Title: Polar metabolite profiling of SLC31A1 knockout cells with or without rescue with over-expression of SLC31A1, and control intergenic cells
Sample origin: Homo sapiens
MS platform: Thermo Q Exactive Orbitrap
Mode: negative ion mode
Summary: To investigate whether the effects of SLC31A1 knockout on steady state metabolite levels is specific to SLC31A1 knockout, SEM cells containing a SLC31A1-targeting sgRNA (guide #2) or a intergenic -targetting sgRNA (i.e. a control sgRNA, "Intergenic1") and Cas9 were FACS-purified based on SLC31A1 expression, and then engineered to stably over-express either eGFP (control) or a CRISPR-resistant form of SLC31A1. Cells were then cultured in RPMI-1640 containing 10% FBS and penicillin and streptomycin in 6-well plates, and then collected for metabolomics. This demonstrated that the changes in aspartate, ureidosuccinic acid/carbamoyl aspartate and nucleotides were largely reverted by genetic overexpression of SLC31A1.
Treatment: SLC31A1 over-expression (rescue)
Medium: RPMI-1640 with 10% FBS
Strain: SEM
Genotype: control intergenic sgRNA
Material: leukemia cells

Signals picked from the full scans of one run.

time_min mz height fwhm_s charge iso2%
5.66 137.036 1.0e6 21 - -
5.66 426.954 1.0e6 3 - -
5.66 626.952 9.4e5 18 - -
5.66 274.006 7.2e5 5 - -
5.69 394.915 2.2e6 7 - -
5.69 136.040 2.0e6 27 - -
5.69 365.993 1.7e6 3 - -
5.69 395.023 1.4e6 7 - -
5.69 277.943 1.3e6 6 - -
5.69 417.950 1.0e6 8 - -
5.69 256.973 9.0e5 3 - -
5.69 271.045 5.3e5 10 - -
5.71 200.025 7.5e5 17 - -
5.71 230.019 5.5e5 3 - -
5.71 306.961 5.2e5 6 - -
5.71 259.970 5.1e5 4 - -
5.71 432.920 4.1e5 11 - -
5.73 395.180 8.1e5 10 - -
5.74 80.965 3.2e6 11 - -
5.74 76.970 1.6e6 25 - -
5.74 126.986 1.4e6 24 - -
5.74 366.970 1.1e6 82 - -
5.74 166.054 1.1e6 41 - -
5.74 394.877 7.2e5 7 - -
5.74 261.989 4.4e5 5 - -
5.74 336.020 3.7e5 10 - -
5.77 200.997 2.5e6 164 - -
5.77 84.332 1.6e6 43 - -
5.77 245.030 1.4e6 27 - -
5.77 247.026 1.2e6 14 - -
5.77 225.034 1.0e6 16 - -
5.77 88.004 8.4e5 11 - -
5.77 231.012 6.0e5 11 - -
5.77 95.014 5.5e5 10 - -
5.77 84.444 5.4e5 10 - -
5.77 283.264 5.2e5 19 - -
5.77 395.030 5.1e5 5 - -
5.77 84.442 5.0e5 6 - -
5.77 151.994 4.6e5 14 - -
5.77 292.964 3.9e5 6 - -
5.79 293.176 1.6e6 75 1 -
5.79 218.028 1.2e6 38 - -
5.79 95.980 1.0e6 17 - -
5.79 248.002 3.3e5 5 - -
5.79 274.994 3.0e5 6 - -
5.79 244.007 3.0e5 6 - -
5.82 271.035 2.3e6 24 1 -
5.82 161.036 1.3e6 44 - -
5.82 275.029 6.6e5 6 - -
5.82 96.977 5.5e5 21 - -
5.82 164.072 5.5e5 13 - -
5.82 271.045 5.1e5 16 - -
5.82 395.054 4.6e5 14 - -
5.82 256.236 4.5e5 5 - -
5.82 289.029 4.3e5 4 - -
5.82 156.996 4.1e5 17 - -
5.82 349.014 3.9e5 7 - -
5.82 239.041 3.6e5 3 - -
5.85 186.046 3.0e6 6 - -
5.85 187.022 1.4e6 41 - -
5.85 395.995 1.3e6 4 - -
5.85 154.996 1.2e6 13 - -
5.85 583.015 9.3e5 5 - -
5.85 321.001 8.6e5 10 - -
5.85 105.019 6.7e5 54 - -
5.85 472.943 4.7e5 10 - -
5.85 380.987 4.0e5 16 - -
5.85 337.013 3.9e5 3 - -
5.85 394.773 3.4e5 5 - -
5.87 363.012 3.9e5 11 - -
5.87 322.980 3.6e5 16 - -
5.87 362.970 1.1e6 34 - -
5.87 166.014 9.3e5 73 - -
5.87 122.007 5.1e5 19 - -
5.87 291.008 4.4e5 6 - -
5.87 269.047 4.3e5 5 - -
5.90 363.024 3.9e5 14 - -
5.90 75.009 3.6e5 8 - -
5.90 350.987 3.6e5 10 - -
5.90 229.010 2.9e5 11 - -
5.93 153.992 1.2e6 10 - -
5.93 100.986 7.4e5 29 - -
5.93 147.015 6.7e5 13 - -
5.93 154.004 6.6e5 11 - -
5.93 134.047 4.3e5 8 - -
5.93 80.012 3.4e5 14 - -
5.93 425.989 3.2e5 19 - -
5.93 200.010 3.1e5 6 - -
5.93 293.024 3.1e5 13 - -
5.95 247.011 9.7e5 35 - -
5.95 123.009 7.4e5 49 - -
5.95 80.891 3.5e5 10 - -
5.95 292.965 3.4e5 24 - -
5.98 131.091 1.8e6 33 - -
5.98 729.995 1.5e6 33 - -
5.98 363.017 9.0e5 13 - -
5.98 780.948 8.4e5 33 - -
5.98 586.983 4.6e5 37 - -
5.98 122.001 4.0e5 8 - -
5.98 480.072 2.8e5 17 - -
